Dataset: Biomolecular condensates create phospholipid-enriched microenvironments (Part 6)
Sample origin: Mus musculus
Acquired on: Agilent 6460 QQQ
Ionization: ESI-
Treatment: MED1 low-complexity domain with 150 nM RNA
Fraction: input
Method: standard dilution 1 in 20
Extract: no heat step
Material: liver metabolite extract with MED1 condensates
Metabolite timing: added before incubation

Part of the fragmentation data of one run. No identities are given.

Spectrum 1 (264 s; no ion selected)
255.2000;10000

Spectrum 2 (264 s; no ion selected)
288.2900;10000

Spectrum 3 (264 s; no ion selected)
241.2000;10000

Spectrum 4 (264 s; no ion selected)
241.0000;10000

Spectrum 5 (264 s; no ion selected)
255.2000;10000

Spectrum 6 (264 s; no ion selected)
255.2000;10000

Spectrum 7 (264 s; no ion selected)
255.2000;10000

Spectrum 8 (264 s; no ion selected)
255.2000;10000

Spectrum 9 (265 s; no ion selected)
288.2900;10000

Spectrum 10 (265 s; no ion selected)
241.2000;10000

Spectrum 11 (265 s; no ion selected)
241.0000;10000

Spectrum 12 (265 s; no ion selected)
255.2000;10000

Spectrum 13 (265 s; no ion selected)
255.2000;10000

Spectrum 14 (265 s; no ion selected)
255.2000;10000

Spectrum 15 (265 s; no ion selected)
255.2000;10000

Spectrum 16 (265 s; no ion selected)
288.2900;10000

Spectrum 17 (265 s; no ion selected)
241.2000;10000

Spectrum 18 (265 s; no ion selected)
241.0000;10000

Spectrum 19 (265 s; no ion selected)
255.2000;10000

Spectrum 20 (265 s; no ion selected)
255.2000;10000

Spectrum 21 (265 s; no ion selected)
255.2000;10000

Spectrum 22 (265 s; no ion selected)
255.2000;10000

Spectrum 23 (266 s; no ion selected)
288.2900;10000

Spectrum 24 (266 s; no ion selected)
241.2000;10000

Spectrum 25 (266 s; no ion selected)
241.0000;10000

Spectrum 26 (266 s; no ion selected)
255.2000;10000

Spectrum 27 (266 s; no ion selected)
255.2000;10000

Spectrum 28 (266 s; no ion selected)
255.2000;10000

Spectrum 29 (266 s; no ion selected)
255.2000;10000

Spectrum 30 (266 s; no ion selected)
288.2900;10000

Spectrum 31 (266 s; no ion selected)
241.2000;10000

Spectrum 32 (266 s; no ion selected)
241.0000;10000

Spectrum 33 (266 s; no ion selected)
255.2000;10000

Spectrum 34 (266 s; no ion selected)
255.2000;10000

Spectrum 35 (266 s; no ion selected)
255.2000;10000

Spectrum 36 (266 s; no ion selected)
255.2000;10000

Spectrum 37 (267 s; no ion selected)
288.2900;10000

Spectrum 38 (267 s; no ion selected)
241.2000;10000

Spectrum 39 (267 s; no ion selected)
241.0000;10000

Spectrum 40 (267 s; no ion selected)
255.2000;10000

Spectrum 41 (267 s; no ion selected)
255.2000;10000

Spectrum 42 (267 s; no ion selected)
255.2000;10000

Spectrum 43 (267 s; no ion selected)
255.2000;10000

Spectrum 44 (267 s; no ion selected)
288.2900;10000

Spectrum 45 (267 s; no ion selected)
241.2000;10000

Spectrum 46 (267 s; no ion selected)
241.0000;10000

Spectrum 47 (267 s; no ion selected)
255.2000;10000

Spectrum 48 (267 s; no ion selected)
255.2000;10000

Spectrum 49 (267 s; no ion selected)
255.2000;10000

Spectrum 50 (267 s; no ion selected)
255.2000;10000

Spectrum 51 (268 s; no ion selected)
288.2900;10000
